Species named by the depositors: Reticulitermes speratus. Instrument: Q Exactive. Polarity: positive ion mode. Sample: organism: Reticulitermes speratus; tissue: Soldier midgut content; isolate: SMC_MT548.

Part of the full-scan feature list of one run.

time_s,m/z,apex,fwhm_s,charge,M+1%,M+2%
2821,476.3070,2.6e4,36,-,-,-
2821,445.0539,2.4e4,59,-,-,-
2821,339.3446,2.3e4,9,-,-,-
2823,456.2203,4.2e4,54,-,-,-
2823,245.1747,3.9e4,65,-,-,-
2824,696.6872,4.0e4,21,-,-,-
2824,575.5038,3.6e4,9,-,-,-
2824,304.1871,3.2e4,21,-,-,-
2826,401.2620,4.0e4,15,-,-,-
2826,311.1101,4.0e4,36,-,-,-
2826,313.1433,2.9e4,59,-,-,-
2826,304.3065,2.9e4,17,-,-,-
2826,289.2367,2.7e4,276,-,-,-
2826,225.1485,2.6e4,125,-,-,-
2826,250.1187,2.5e4,107,-,-,-
2828,321.2060,3.7e4,96,-,-,-
2828,265.1436,2.8e4,24,-,-,-
2830,810.7561,8.6e4,23,-,-,-
2830,811.7602,7.2e4,14,-,-,-
2830,601.5198,4.4e4,10,-,-,-
2830,304.2247,3.4e4,19,-,-,-
2830,362.0453,3.3e4,28,-,-,-
2830,231.1591,2.8e4,58,-,-,-
2830,267.1591,2.6e4,57,-,-,-
2830,389.2687,2.4e4,38,-,-,-
2832,841.7267,8.2e4,14,1,44,-
2832,421.1500,4.1e4,342,-,-,-
2832,790.5897,3.2e4,71,-,-,-
2832,659.2716,2.8e4,43,-,-,-
2832,344.2278,2.6e4,34,-,-,-
2832,912.8021,2.4e4,36,-,-,-
2832,285.9692,2.3e4,43,-,-,-
2834,363.9674,4.2e4,62,-,-,-
2834,304.1936,4.1e4,15,-,-,-
2834,281.2474,3.2e4,30,-,-,-
2834,237.1120,3.2e4,54,-,-,-
2834,269.2473,3.1e4,34,-,-,-
2834,262.1652,3.0e4,70,-,-,-
2834,379.2489,2.8e4,41,-,-,-
2834,302.2330,2.8e4,22,-,-,-
2834,515.1797,2.5e4,32,-,-,-
2836,278.1015,2.6e4,113,-,-,-
2836,287.2365,2.5e4,22,-,-,-
2836,428.3821,2.4e4,33,-,-,-
2836,429.0797,2.4e4,75,-,-,-
2836,252.2169,2.3e4,51,-,-,-
2838,860.7714,2.8e4,11,-,-,-
2840,831.6853,3.0e4,21,-,-,-
2840,328.2846,3.0e4,342,-,-,-
2842,403.0018,3.2e4,57,-,-,-
2842,445.0540,2.4e4,28,-,-,-
2843,710.7030,4.6e4,22,1,44,-
2843,438.0772,2.4e4,94,-,-,-
2843,252.8823,2.3e4,31,-,-,-
2845,893.7575,8.6e4,14,1,62,20
2845,947.7443,6.1e4,39,1,68,35
2845,387.1361,2.5e4,11,-,-,-
2847,304.3039,2.7e4,13,-,-,-
2849,359.9935,2.4e4,22,-,-,-
2854,378.0196,3.9e4,80,-,-,-
2858,914.8179,8.3e4,16,1,65,-
2858,935.7474,2.7e4,16,1,77,-
2858,334.8814,2.6e4,29,-,-,-
2867,511.8297,3.5e4,25,-,-,-
2867,335.2217,2.4e4,25,-,-,-
2869,371.1011,9.3e4,806,-,-,-
2869,228.2322,9.0e4,1294,-,-,-
2869,329.1207,8.9e4,344,-,-,-
2869,251.1493,8.4e4,716,-,-,-
2869,926.8189,7.6e4,9,-,-,-
2869,284.2948,6.1e4,73,-,-,-
2869,304.1925,4.6e4,21,-,-,-
2869,343.2843,4.1e4,54,-,-,-
2869,328.0819,3.5e4,15,-,-,-
2869,245.0430,3.2e4,30,-,-,-
2869,378.2642,3.1e4,20,-,-,-
2869,724.7187,2.9e4,20,-,-,-
2871,760.2221,1.1e5,28,-,-,-
2871,445.7902,7.7e4,17,-,-,-
2871,570.4579,6.9e4,158,-,-,-
2871,614.4840,6.9e4,175,-,-,-
2871,304.2337,6.6e4,57,-,-,-
2871,958.8442,5.5e4,14,-,-,-
2871,423.2752,5.0e4,48,-,-,-
2871,401.2623,4.8e4,14,-,-,-
2871,394.2933,4.5e4,21,-,-,-
2871,249.1850,4.3e4,14,-,-,-
2871,288.2172,4.2e4,15,-,-,-
2871,251.1853,4.1e4,19,-,-,-
2871,223.0636,4.1e4,16,-,-,-
2871,385.3503,3.1e4,25,-,-,-
2871,286.2378,2.8e4,27,-,-,-
2873,225.7041,1.0e5,10,-,-,-
2873,304.2299,1.0e5,999,-,-,-
2873,464.1447,8.2e4,20,-,-,-
2873,981.6998,7.6e4,12,1,90,-
2873,489.8165,6.8e4,21,-,-,-
2873,225.9547,6.6e4,10,-,-,-
2873,702.5362,5.9e4,17,-,-,-
2873,241.7052,5.4e4,8,-,-,-
2873,273.1848,5.2e4,17,-,-,-
2873,235.2055,5.0e4,12,-,-,-
2873,966.7294,4.8e4,13,-,-,-
2873,304.2248,4.6e4,32,-,-,-
2873,307.2559,4.2e4,70,-,-,-
2873,267.1853,3.1e4,16,-,-,-
2873,624.2366,3.1e4,23,-,-,-
2873,287.2050,3.1e4,640,-,-,-
2873,256.2633,3.1e4,25,-,-,-
2873,226.1591,2.6e4,98,-,-,-
2873,247.1045,2.2e4,45,-,-,-
2875,222.1699,3.9e4,74,-,-,-
2875,328.0114,3.6e4,25,-,-,-
2875,227.2005,3.4e4,27,-,-,-
2875,236.1726,3.1e4,26,-,-,-
2875,438.0768,3.1e4,12,-,-,-
2875,336.2382,2.6e4,25,-,-,-
2875,251.0001,2.5e4,51,-,-,-
2877,318.2275,3.3e4,56,-,-,-
2879,949.7642,8.8e4,15,1,49,-
2879,320.8695,2.6e4,59,-,-,-
2881,250.1186,2.9e4,10,-,-,-
2881,227.0703,2.4e4,66,-,-,-
2883,838.7864,5.9e4,17,1,77,-
2883,269.0630,4.5e4,589,-,-,-
2885,869.7579,5.8e4,7,1,45,-
2885,318.9076,3.3e4,79,-,-,-
2885,355.1056,2.9e4,79,-,-,-
2885,834.6157,2.3e4,7,-,-,-
2892,304.2717,4.2e4,13,-,-,-
2892,764.7503,2.2e4,14,-,-,-
2897,937.7631,4.5e4,21,1,75,28
2897,738.7340,3.7e4,11,-,-,-
2897,310.9773,3.0e4,84,-,-,-
2899,360.9901,9.0e4,12,-,-,-
2901,431.2381,2.4e4,18,-,-,-
2903,304.2247,2.7e4,21,-,-,-
2905,379.2489,2.3e4,33,-,-,-
2906,304.3059,3.9e4,34,-,-,-
2908,332.9596,2.3e4,146,-,-,-
2909,368.8900,2.3e4,32,-,-,-
2911,541.2693,2.7e4,67,-,-,-
2913,337.1958,2.3e4,25,-,-,-
2917,852.8024,9.7e4,9,1,56,-
2917,445.0540,3.0e4,59,-,-,-
2917,287.2372,2.8e4,26,-,-,-
2917,490.3181,2.6e4,13,-,-,-
2917,382.1105,2.5e4,35,-,-,-
2917,300.2020,2.5e4,27,-,-,-
2919,703.5398,3.4e4,19,-,-,-
2919,396.1625,2.6e4,50,-,-,-
2919,303.2172,2.4e4,71,-,-,-
2919,306.3001,2.4e4,18,-,-,-
2919,339.1312,2.4e4,69,-,-,-
2921,752.7494,2.9e4,6,-,-,-
2921,605.5504,2.9e4,9,-,-,-
2921,453.2064,2.4e4,86,-,-,-
2921,465.3342,2.2e4,23,-,-,-
2924,258.8995,2.6e4,93,-,-,-
2925,428.3818,2.3e4,140,-,-,-
2927,935.8055,4.2e4,7,1,59,-
2927,630.7707,2.3e4,45,-,-,-
2929,304.2628,5.8e4,30,-,-,-
2931,913.7633,5.4e4,9,1,55,-
2931,939.7787,5.0e4,9,1,67,-
2931,866.8175,2.5e4,9,-,-,-
2934,957.8683,2.8e4,15,-,-,-
2934,956.8645,2.8e4,14,-,-,-
2936,304.2339,5.7e4,33,-,-,-
2941,392.9937,2.3e4,60,-,-,-
2946,304.2717,3.2e4,13,-,-,-
2948,304.2978,2.4e4,54,-,-,-
2949,944.8647,4.2e4,8,1,57,-
2951,304.1981,3.0e4,34,-,-,-
2951,888.8384,2.7e4,10,1,68,-
2951,287.2374,2.6e4,17,-,-,-
2959,356.2792,2.3e4,68,-,-,-
2961,911.8050,5.6e4,7,1,66,-
2961,880.8333,5.1e4,7,1,60,-
2963,953.7952,6.3e4,9,1,75,-
2963,937.8192,2.6e4,9,-,-,-
2965,840.5694,5.1e4,22,1,85,48
2965,468.3045,2.5e4,68,-,-,-
2966,334.8815,2.3e4,96,-,-,-
2973,304.2717,3.7e4,17,-,-,-
2975,304.3083,3.6e4,34,-,-,-
2975,920.8643,3.0e4,17,1,73,-
2975,476.9686,2.3e4,65,-,-,-
2976,520.3331,2.3e4,140,-,-,-
2985,447.3470,2.2e4,83,-,-,-
2987,914.5894,6.1e4,19,1,85,64
2994,304.1934,3.6e4,48,-,-,-
2997,304.2247,3.0e4,31,-,-,-
3002,988.6072,3.6e4,14,1,69,48
3004,934.8799,4.5e4,14,1,59,-
3009,287.2381,2.6e4,29,-,-,-
3011,304.2338,6.4e4,17,-,-,-
3012,387.9519,2.3e4,25,-,-,-
3014,304.2628,5.6e4,21,-,-,-
3019,429.0796,2.3e4,64,-,-,-
3023,375.0067,2.3e4,127,-,-,-
3024,336.0080,2.4e4,23,-,-,-
3028,431.2381,2.4e4,49,-,-,-
3031,283.2254,3.7e4,266,-,-,-
3034,287.2369,2.7e4,45,-,-,-
3035,252.2038,2.3e4,34,-,-,-
3037,304.1866,3.0e4,53,-,-,-
3037,380.0562,2.3e4,53,-,-,-
3041,630.7708,2.7e4,23,-,-,-
3041,304.1993,2.6e4,43,-,-,-
3042,289.2275,8.6e4,1137,1,14,-
3042,462.9164,2.3e4,14,-,-,-
3050,262.1653,2.7e4,63,-,-,-
3050,566.5704,2.5e4,138,-,-,-
3055,371.1676,5.3e4,662,-,-,-
3057,304.3116,2.4e4,14,-,-,-
3059,285.2426,2.3e4,89,-,-,-
3062,304.3022,3.2e4,46,-,-,-
3065,511.3275,3.0e4,22,-,-,-
3065,287.2379,2.9e4,36,-,-,-
3069,304.1901,4.4e4,43,-,-,-
3069,304.2717,3.6e4,19,-,-,-
3069,288.2169,2.5e4,31,-,-,-
3069,483.4087,2.3e4,107,-,-,-
3071,277.9099,2.2e4,29,-,-,-
3076,304.2246,4.1e4,63,-,-,-
3080,304.2339,6.7e4,19,-,-,-
3080,347.9934,2.4e4,61,-,-,-
3084,302.1963,2.3e4,17,-,-,-
3088,299.2581,2.6e4,230,-,-,-
3089,690.8287,2.3e4,11,-,-,-
3091,318.1912,2.3e4,182,-,-,-
3093,311.1101,4.7e4,413,-,-,-
3093,297.0825,4.2e4,125,-,-,-
3093,615.4874,2.7e4,223,-,-,-
3093,305.2158,2.6e4,107,-,-,-
3093,310.9772,2.4e4,77,-,-,-
3095,470.8454,4.0e4,12,-,-,-
3095,289.1407,2.7e4,47,-,-,-
3095,300.2021,2.3e4,58,-,-,-
3097,304.2627,6.2e4,22,-,-,-
3097,467.8032,2.6e4,31,-,-,-
3100,304.3030,4.8e4,30,-,-,-
3100,287.2375,2.7e4,24,-,-,-
3100,297.2422,2.3e4,41,-,-,-
3102,358.9952,2.5e4,9,-,-,-
3106,255.2317,3.1e4,115,-,-,-
3116,590.9274,2.8e4,36,-,-,-
3123,1040.7314,4.0e4,15,1,56,70
3123,349.2006,2.4e4,38,-,-,-
3126,304.1861,3.7e4,45,-,-,-
3128,304.3066,5.4e4,52,-,-,-
3128,489.0094,2.3e4,30,-,-,-
3130,304.2247,3.3e4,44,-,-,-
3130,1115.7495,2.5e4,12,-,-,-
3130,417.9778,2.3e4,41,-,-,-
3132,379.0972,6.9e4,163,-,-,-
3132,304.1937,4.7e4,73,-,-,-
3132,304.3113,4.0e4,23,-,-,-
3132,239.1641,3.4e4,59,-,-,-
3134,304.2628,6.7e4,38,-,-,-
3134,251.1641,3.6e4,92,-,-,-
3136,358.9955,2.9e4,26,-,-,-
3138,227.1640,2.5e4,159,-,-,-
3140,247.0938,3.8e4,33,-,-,-
3140,239.1430,3.7e4,289,-,-,-
3140,403.0018,3.0e4,9,-,-,-
3140,703.5397,2.4e4,99,-,-,-
3143,687.8776,4.6e4,13,-,-,-
3143,511.8718,2.7e4,10,-,-,-
3143,265.2161,2.4e4,192,-,-,-
3145,746.5630,4.7e4,311,-,-,-
3145,225.1485,2.9e4,55,-,-,-
3152,457.2718,4.0e4,27,-,-,-
3152,488.3948,3.6e4,363,-,-,-
3152,537.5356,2.7e4,183,-,-,-
3154,361.9933,2.3e4,10,-,-,-
3156,304.2935,2.8e4,27,-,-,-
3156,263.0506,2.3e4,38,-,-,-
3157,335.0140,2.4e4,53,-,-,-
3157,551.7990,2.4e4,49,-,-,-
3159,589.8950,2.6e4,27,-,-,-
3161,630.7706,4.9e4,15,-,-,-
3161,304.1941,4.6e4,40,-,-,-
3161,304.2981,3.2e4,19,-,-,-
3169,304.1985,2.7e4,19,-,-,-
3171,338.2904,2.9e4,111,-,-,-
3171,481.0159,2.5e4,8,-,-,-
3173,237.1849,1.0e5,1129,-,-,-
3174,269.2473,3.0e4,66,-,-,-
3177,223.0965,5.7e4,585,-,-,-
3177,304.2717,3.6e4,9,-,-,-
3177,269.1748,2.9e4,119,-,-,-
3178,304.1886,5.4e4,20,-,-,-
3178,320.2068,2.4e4,154,-,-,-
3180,235.2056,3.4e4,190,-,-,-
3182,318.1913,2.2e4,30,-,-,-
3184,452.3220,4.6e4,94,-,-,-
3184,462.9162,3.0e4,64,-,-,-
3186,358.9954,2.4e4,16,-,-,-
3189,293.8840,3.6e4,64,-,-,-
3191,421.3220,2.7e4,28,-,-,-
3193,304.2960,3.5e4,49,-,-,-
3193,593.5984,2.6e4,120,-,-,-
3195,251.1278,5.3e4,624,-,-,-
3195,571.4612,2.7e4,96,-,-,-
3195,287.2382,2.7e4,18,-,-,-
3197,304.2339,7.0e4,78,-,-,-
3199,470.8116,2.9e4,70,-,-,-
3202,321.2060,3.6e4,137,-,-,-
3202,270.2792,3.4e4,86,-,-,-
3202,505.2442,3.2e4,157,-,-,-
3202,262.0740,2.4e4,21,-,-,-
3208,304.2627,6.4e4,49,-,-,-
3208,387.1360,3.0e4,165,-,-,-
3212,304.3082,4.8e4,35,-,-,-
3212,512.8478,2.4e4,23,-,-,-
3212,555.8724,2.3e4,63,-,-,-
3214,589.8951,3.7e4,14,-,-,-
3214,761.2209,3.3e4,207,-,-,-
3214,229.1434,3.1e4,306,-,-,-
3216,270.2144,3.7e4,34,-,-,-
3218,304.3036,4.2e4,39,-,-,-
3224,1321.9847,2.3e4,30,-,-,-
3225,274.2739,4.4e4,260,-,-,-
3225,229.1992,2.6e4,236,-,-,-
3227,338.3418,1.0e5,721,-,-,-
3227,251.0469,3.5e4,152,-,-,-
3227,337.0502,3.3e4,111,-,-,-
3229,687.8778,6.5e4,14,1,35,-
3229,627.8203,3.5e4,55,-,-,-
3229,231.1591,2.9e4,34,-,-,-
3233,339.3450,3.4e4,53,-,-,-
3238,483.4087,2.3e4,125,-,-,-
3238,447.3471,2.3e4,96,-,-,-
3240,265.1434,3.8e4,10,-,-,-
3240,304.1884,2.9e4,18,-,-,-
3250,304.1970,2.8e4,42,-,-,-
3250,223.1692,2.3e4,111,-,-,-
3252,687.2017,4.0e4,69,-,-,-
3252,361.9937,2.5e4,97,-,-,-
3254,528.9038,3.8e4,42,-,-,-
3256,413.9962,2.3e4,32,-,-,-
3258,483.0154,5.4e4,381,-,-,-
3260,304.2247,3.1e4,18,-,-,-
3260,251.0002,2.3e4,104,-,-,-
3262,304.2666,8.3e4,42,-,-,-
3262,249.2061,4.7e4,374,-,-,-
3262,287.2382,2.8e4,18,-,-,-
3262,399.3469,2.4e4,83,-,-,-
3265,304.1926,3.8e4,61,-,-,-
3265,304.2981,2.9e4,24,-,-,-
3265,227.1278,2.5e4,41,-,-,-
3265,614.1812,2.3e4,50,-,-,-
3265,688.1999,2.3e4,39,-,-,-
3267,252.2170,2.5e4,451,-,-,-
3270,297.2424,2.3e4,112,-,-,-
3276,282.2215,1.2e5,1302,-,-,-
3276,385.3507,2.8e4,39,-,-,-
3280,286.2376,3.2e4,65,-,-,-
3280,552.8745,2.6e4,92,-,-,-
3280,521.0204,2.5e4,279,-,-,-
3282,304.1985,2.4e4,10,-,-,-
3284,385.2197,1.2e5,651,-,-,-
3286,422.2902,3.8e4,314,-,-,-
3286,380.0562,3.2e4,294,-,-,-
3286,529.8581,2.6e4,104,-,-,-
3290,245.0952,4.3e4,291,-,-,-
3290,241.2162,2.9e4,292,-,-,-
3290,259.0707,2.4e4,108,-,-,-
3292,306.2635,3.3e4,115,-,-,-
3295,663.4542,3.2e4,162,-,-,-
3296,271.2267,4.0e4,195,-,-,-
3299,350.3265,5.1e4,207,-,-,-
3299,233.1535,2.3e4,80,-,-,-
3299,272.1858,2.3e4,110,-,-,-
3302,527.9067,2.9e4,122,-,-,-
3304,304.2989,3.3e4,19,-,-,-
3307,834.2401,2.6e4,139,-,-,-
3309,416.1790,2.4e4,162,-,-,-
3311,526.4317,8.0e4,499,-,-,-
3311,232.0060,2.4e4,94,-,-,-
3313,282.2790,5.6e4,372,-,-,-
3313,394.3529,5.3e4,238,1,25,-
3313,451.8146,3.5e4,132,-,-,-
3313,628.7749,2.6e4,37,-,-,-
3315,304.2667,8.5e4,109,-,-,-
3315,511.8721,3.8e4,31,-,-,-
3315,304.2247,3.0e4,23,-,-,-
3315,494.8113,2.2e4,31,-,-,-
3317,235.1693,1.1e5,974,-,-,-
3317,482.4053,8.1e4,783,-,-,-
3317,687.8774,7.1e4,12,-,-,-
3317,443.0946,2.4e4,237,-,-,-
3319,655.9257,2.6e4,45,-,-,-
3321,251.2004,7.5e4,673,-,-,-
3321,304.3050,3.7e4,33,-,-,-
3321,241.1428,2.4e4,17,-,-,-
3323,471.0434,2.4e4,82,-,-,-
3325,498.0439,4.1e4,266,-,-,-
